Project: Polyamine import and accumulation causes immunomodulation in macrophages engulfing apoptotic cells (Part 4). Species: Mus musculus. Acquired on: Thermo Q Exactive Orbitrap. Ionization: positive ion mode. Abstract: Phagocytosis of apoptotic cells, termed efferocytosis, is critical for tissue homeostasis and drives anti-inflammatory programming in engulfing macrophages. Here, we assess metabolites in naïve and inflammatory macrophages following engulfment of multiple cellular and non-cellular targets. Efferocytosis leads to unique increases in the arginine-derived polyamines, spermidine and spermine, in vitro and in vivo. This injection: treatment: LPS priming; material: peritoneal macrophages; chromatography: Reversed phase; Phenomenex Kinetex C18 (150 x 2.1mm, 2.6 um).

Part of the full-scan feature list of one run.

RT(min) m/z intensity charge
2.52 600.466 6.4e4 1
2.52 140.076 6.1e4 -
2.52 113.067 4.4e4 -
2.53 536.164 8.8e4 1
2.53 556.440 7.5e4 1
2.53 259.205 3.7e4 -
2.54 280.263 6.3e5 1
2.54 512.414 8.1e4 1
2.54 263.236 3.0e4 -
2.55 71.061 1.2e6 -
2.55 72.045 5.3e5 -
2.55 468.388 9.0e4 1
2.56 424.362 1.0e5 1
2.56 242.247 7.6e4 1
2.56 530.286 4.6e4 -
2.56 336.325 4.2e4 -
2.56 380.336 8.5e4 1
2.56 111.021 4.0e4 -
2.56 363.309 2.4e4 -
2.56 408.367 2.4e4 -
2.57 100.076 8.7e4 -
2.57 336.310 8.7e4 -
2.57 319.283 3.9e4 -
2.57 364.341 3.1e4 -
2.58 113.067 4.4e4 -
2.58 132.055 3.5e4 -
2.58 121.076 2.8e4 -
2.58 110.084 2.3e4 -
2.59 352.320 6.6e4 1
2.60 76.040 1.4e6 -
2.62 86.037 3.0e4 -
2.62 101.071 1.5e6 -
2.62 140.076 6.7e4 -
2.62 614.482 3.5e4 -
2.62 528.307 3.1e4 -
2.62 768.586 2.5e4 -
2.63 268.263 2.2e5 1
2.65 113.067 4.0e4 -
2.66 86.037 3.3e4 -
2.67 554.175 2.8e5 1
2.67 269.098 8.5e4 1
2.67 371.100 6.7e4 -
2.67 582.205 3.3e4 -
2.67 519.138 2.5e4 -
2.68 163.097 1.2e6 -
2.68 74.097 1.1e6 -
2.68 117.066 9.3e5 -
2.68 74.061 5.9e5 -
2.68 223.988 1.4e5 -
2.68 123.092 8.0e4 -
2.68 167.129 3.3e4 -
2.68 614.482 2.9e4 -
2.68 158.056 2.5e4 -
2.68 112.018 2.5e4 -
2.68 570.456 2.5e4 -
2.68 136.076 2.4e4 -
2.68 814.684 2.2e4 -
2.70 450.378 3.1e5 1
2.70 478.409 3.7e4 -
2.70 433.351 3.3e4 -
2.73 163.097 8.4e5 -
2.75 110.522 2.3e4 -
2.78 105.043 1.9e5 -
2.78 497.342 2.2e4 -
2.78 163.098 7.9e5 -
2.78 256.263 2.0e5 1
2.78 131.534 4.3e4 -
2.78 369.350 2.7e4 -
2.79 110.020 2.5e5 -
2.80 170.096 9.4e5 -
2.80 76.040 8.8e5 -
2.80 124.051 4.2e5 -
2.80 496.338 6.3e4 -
2.81 72.045 6.7e5 -
2.81 68.050 5.3e5 -
2.81 265.252 7.5e4 -
2.81 82.042 5.1e4 -
2.81 336.325 3.1e4 -
2.81 70.569 2.5e4 -
2.81 563.550 8.3e4 1
2.81 132.055 2.6e4 -
2.83 140.077 5.8e4 -
2.85 86.037 3.9e4 -
2.85 132.054 2.6e4 -
2.86 126.086 2.3e4 -
2.87 101.067 4.4e5 -
2.87 100.052 6.3e4 -
2.87 85.037 5.8e4 -
2.88 82.053 1.2e5 -
2.88 136.062 3.7e4 -
2.88 354.336 2.6e4 -
2.88 431.383 2.3e4 -
2.89 226.180 5.3e4 -
2.89 209.153 2.3e4 -
2.89 94.066 2.2e4 -
2.90 272.258 3.9e4 -
2.91 98.072 1.3e6 1
2.91 117.066 1.3e6 -
2.91 95.061 1.2e6 -
2.91 72.045 1.1e6 1
2.91 68.050 8.8e5 -
2.91 74.061 7.6e5 -
2.91 75.056 6.0e5 -
2.91 90.055 4.7e5 -
2.91 118.050 4.4e5 1
2.91 96.069 2.0e5 -
2.91 73.040 1.7e5 -
2.91 116.058 1.2e5 -
2.91 92.035 9.3e4 -
2.91 198.087 8.0e4 -
2.91 86.037 7.2e4 -
2.91 131.045 6.4e4 1
2.91 89.071 6.3e4 -
2.91 79.030 5.0e4 -
2.91 99.059 3.1e4 -
2.91 139.050 3.1e4 -
2.91 139.098 2.8e4 -
2.91 155.069 2.8e4 -
2.91 79.042 2.4e4 -
2.91 114.079 2.3e4 -
2.92 105.043 2.5e5 -
2.94 170.096 9.5e5 -
2.94 100.059 1.6e5 -
2.94 228.195 1.1e5 1
2.94 172.071 7.5e4 -
2.94 124.083 6.9e4 -
2.94 270.278 5.4e4 -
2.94 140.077 5.3e4 -
2.94 244.190 4.7e4 -
2.94 106.050 3.9e4 -
2.94 132.055 3.2e4 -
2.94 121.059 2.6e4 -
2.94 164.094 2.4e4 -
2.94 100.027 2.2e4 -
2.94 431.383 2.2e4 -
2.96 100.060 1.2e5 -
2.96 455.333 3.2e4 -
2.96 450.377 3.2e4 -
2.98 112.051 5.7e5 -
2.98 92.035 6.1e4 -
2.98 126.079 4.3e4 -
2.98 126.030 3.0e4 -
2.98 71.061 1.4e6 -
2.98 85.077 8.4e5 -
2.98 72.045 6.5e5 -
2.98 274.273 2.1e5 -
2.98 550.466 4.8e4 1
2.98 310.309 2.9e4 -
2.98 181.084 2.2e4 -
2.99 522.435 6.6e5 1
2.99 505.408 6.6e4 1
3.00 527.390 2.3e4 -
3.01 83.069 3.3e4 -
3.01 130.533 2.6e4 -
3.01 275.277 3.6e4 -
3.02 144.982 1.3e6 1
3.03 100.076 9.5e4 -
3.03 124.083 7.9e4 -
3.03 296.294 3.1e4 -
3.03 112.051 6.6e5 -
3.05 384.346 3.8e4 -
3.05 157.080 2.3e4 -
3.05 155.101 2.2e4 -
3.06 113.067 6.0e4 -
3.06 114.079 2.5e4 -
3.06 74.097 7.7e5 -
3.06 74.061 5.5e5 -
3.06 126.103 2.2e5 1
3.06 195.122 1.0e5 -
3.06 159.113 7.7e4 -
3.06 150.090 7.5e4 -
3.06 102.066 7.3e4 -
3.06 86.037 4.6e4 -
3.06 125.095 4.3e4 -
3.06 133.051 2.8e4 -
3.06 166.080 2.7e4 -
3.06 143.045 2.7e4 -
3.06 125.058 2.7e4 -
3.06 114.103 2.5e4 -
3.06 205.108 2.5e4 -
3.06 79.042 2.4e4 -
3.06 97.059 2.2e4 -
3.07 136.021 1.8e5 -
3.07 175.097 1.1e5 1
3.07 123.067 1.1e5 -
3.07 198.087 8.9e4 -
3.07 118.086 8.9e4 -
3.07 109.040 6.1e4 -
3.07 164.082 5.8e4 -
3.07 113.074 4.5e4 -
3.07 112.076 4.3e4 -
3.07 132.056 4.0e4 -
3.07 146.071 3.9e4 -
3.07 130.061 3.6e4 -
3.07 131.118 3.1e4 -
3.07 117.066 7.5e5 -
3.07 68.050 5.3e5 -
3.07 115.087 1.4e5 -
3.07 156.040 9.6e4 -
3.07 145.061 7.2e4 -
3.07 131.045 5.8e4 -
3.07 139.050 5.4e4 -
3.07 193.071 5.3e4 -
3.07 121.076 4.6e4 -
3.07 128.045 3.7e4 -
3.07 158.056 3.2e4 -
3.07 197.066 3.1e4 -
3.07 113.077 2.8e4 -
3.07 109.064 2.6e4 -
3.07 186.087 2.6e4 -
3.07 114.043 2.5e4 -
3.07 119.045 2.3e4 -
3.07 116.054 2.2e4 -
3.08 127.074 2.6e4 -
3.09 628.193 2.6e5 1
3.09 656.224 4.3e4 1
3.09 633.148 3.9e4 -
3.09 223.063 2.4e4 -
3.09 84.067 4.2e4 -
3.11 199.989 2.4e4 -
3.12 88.068 1.0e5 -
3.12 230.247 3.3e4 -
3.12 108.064 2.4e4 -
3.12 89.069 1.5e6 -
3.12 100.059 7.4e4 -
3.13 99.052 2.3e4 -
3.14 74.097 6.8e5 -
3.14 90.072 5.3e4 -
3.14 357.146 2.7e4 -
3.14 107.967 2.6e4 -
3.15 105.043 1.4e6 -
3.15 106.001 4.2e4 -
3.15 601.438 3.5e4 2
3.15 625.928 3.1e4 2
3.16 69.046 3.1e5 -
3.16 776.230 1.2e5 1
3.16 781.185 7.1e4 1
3.16 113.067 6.7e4 -
3.16 123.972 4.8e4 -
3.16 106.050 3.2e4 -
3.16 97.053 2.3e4 -
3.17 65.020 4.6e4 -
3.17 130.095 3.9e4 -
3.17 603.915 2.8e4 -
3.17 84.058 5.0e5 -
3.17 113.067 7.3e4 -
3.17 140.076 5.7e4 -
3.17 99.052 4.9e4 -
3.17 151.074 4.7e4 -
3.17 203.933 3.3e4 -
3.17 104.071 3.1e4 -
3.17 412.188 2.4e4 -
3.17 804.261 2.2e4 -
3.18 74.061 6.1e5 1
3.18 177.077 1.9e5 -
3.18 175.098 1.9e5 -
3.18 191.092 1.4e5 -
3.18 193.108 1.2e5 -
3.18 188.093 8.6e4 -
3.18 137.071 7.7e4 -
3.18 119.061 7.3e4 -
3.18 132.056 6.8e4 -
3.18 193.072 6.5e4 -
3.18 173.082 6.0e4 -
3.18 579.425 5.3e4 2
3.18 174.112 4.4e4 -
3.18 155.092 4.3e4 -
3.18 207.087 3.7e4 -
3.18 178.097 3.3e4 -
3.18 115.075 3.3e4 -
3.18 106.040 3.2e4 -
3.18 148.050 3.2e4 -
3.18 118.065 3.1e4 -
3.18 581.902 2.8e4 -
3.18 147.077 2.6e4 -
3.18 167.056 2.5e4 -
3.18 197.066 2.3e4 -
3.18 258.817 2.2e4 -
3.18 149.090 2.2e4 -
3.19 162.907 3.1e4 -
3.19 559.889 2.9e4 2
3.20 557.412 4.1e4 2
3.20 72.045 9.2e5 -
3.20 117.066 8.9e5 -
3.20 82.053 1.9e5 -
3.20 92.035 1.3e5 -
3.20 113.075 6.4e4 -
3.20 131.045 6.1e4 -
3.20 86.037 5.4e4 -
3.20 99.059 4.9e4 -
3.20 113.077 3.3e4 -
3.20 110.035 2.2e4 -
3.21 105.043 1.1e6 -
3.21 537.877 4.2e4 2
3.21 535.399 3.7e4 2
3.22 515.863 2.8e4 2
3.23 124.083 1.0e5 -
3.23 140.077 6.7e4 -
3.23 124.082 7.8e4 -
3.23 125.095 4.3e4 -
3.24 74.097 6.2e5 -
3.24 218.919 3.4e4 -
3.24 513.385 2.9e4 2
3.24 491.373 2.4e4 -
3.25 80.949 6.4e5 -
3.25 158.964 1.2e5 -
3.25 371.161 6.8e4 1
3.25 140.903 5.8e4 -
3.25 493.850 3.6e4 2
3.25 429.120 2.9e4 -
3.25 130.097 2.8e4 -
3.25 200.859 2.4e4 -
3.26 179.933 2.6e4 -
3.26 226.951 8.6e4 -
3.26 100.076 7.1e4 -
3.26 199.990 5.0e4 -
3.26 274.880 2.7e4 -
3.26 200.948 2.3e4 -
3.26 471.837 2.2e4 -
3.27 284.294 4.3e4 -
3.27 114.079 2.2e4 -
3.28 82.946 1.9e5 -
3.28 82.053 1.6e5 -
3.28 72.045 6.2e5 -
3.28 196.865 7.1e4 -
3.29 310.309 1.5e5 1
3.29 121.975 1.4e5 -
3.29 610.182 2.8e4 -
3.31 68.050 7.2e5 -
3.31 412.188 2.8e4 -
3.31 104.071 2.4e4 -
3.31 178.116 2.3e4 -
3.31 95.061 1.1e6 -
3.31 80.050 3.4e5 -
3.31 100.076 7.5e4 -
3.31 134.045 4.4e4 -
3.31 148.935 3.3e4 -
3.31 314.778 2.8e4 -
3.32 216.922 1.2e5 -
3.32 138.906 8.1e4 -
3.32 256.820 4.8e4 -
3.32 254.823 3.9e4 -
3.32 294.938 3.6e4 -
3.32 208.890 3.5e4 -
3.32 284.909 3.5e4 -
3.32 145.985 3.0e4 -
3.32 276.877 2.4e4 -
3.33 76.040 1.0e6 -
3.33 112.051 8.0e5 -
3.33 74.097 7.3e5 -
3.33 206.893 5.1e4 -
3.33 113.107 4.7e4 -
3.33 130.097 3.7e4 -
3.34 84.058 4.7e5 -
3.34 86.037 6.9e4 -
3.34 132.003 5.1e4 -
3.34 102.128 2.5e4 -
3.35 82.053 2.1e5 -
3.35 140.076 6.2e4 -
3.35 69.054 4.2e4 -
3.35 850.247 3.0e4 -
3.35 166.080 3.0e4 -
3.35 132.053 2.6e4 -
3.35 124.059 2.3e4 -
3.36 113.035 2.1e5 -
3.36 124.083 1.1e5 -
3.36 158.092 7.9e4 -
3.36 79.030 7.0e4 -
3.36 198.862 5.8e4 -
3.36 139.050 5.5e4 -
3.36 176.093 5.4e4 -
3.36 67.030 4.1e4 -
3.36 137.095 3.8e4 -
3.36 114.079 3.0e4 -
3.36 110.522 2.5e4 -
3.36 89.069 8.8e5 -
3.36 594.493 4.3e5 1
3.36 182.985 1.5e5 -
3.36 599.448 9.2e4 1
3.36 210.127 4.8e4 -
3.36 622.523 3.2e4 -
3.36 336.325 2.8e4 -
3.36 149.090 2.5e4 -
3.36 306.818 2.2e4 -
3.39 113.068 6.3e4 -
3.39 185.114 3.5e4 -
3.39 110.072 6.1e5 -
3.39 124.083 1.1e5 -
3.39 159.066 6.0e4 -
3.39 132.055 5.1e4 -
3.39 173.082 4.7e4 -
3.39 160.087 3.4e4 -
3.39 104.050 3.3e4 -
3.39 184.071 3.3e4 -
3.39 199.180 3.0e4 -
3.39 83.025 2.7e4 -
3.39 96.045 2.3e4 -
3.40 117.030 7.6e4 -
3.40 98.061 5.3e4 -
3.40 182.092 5.0e4 -
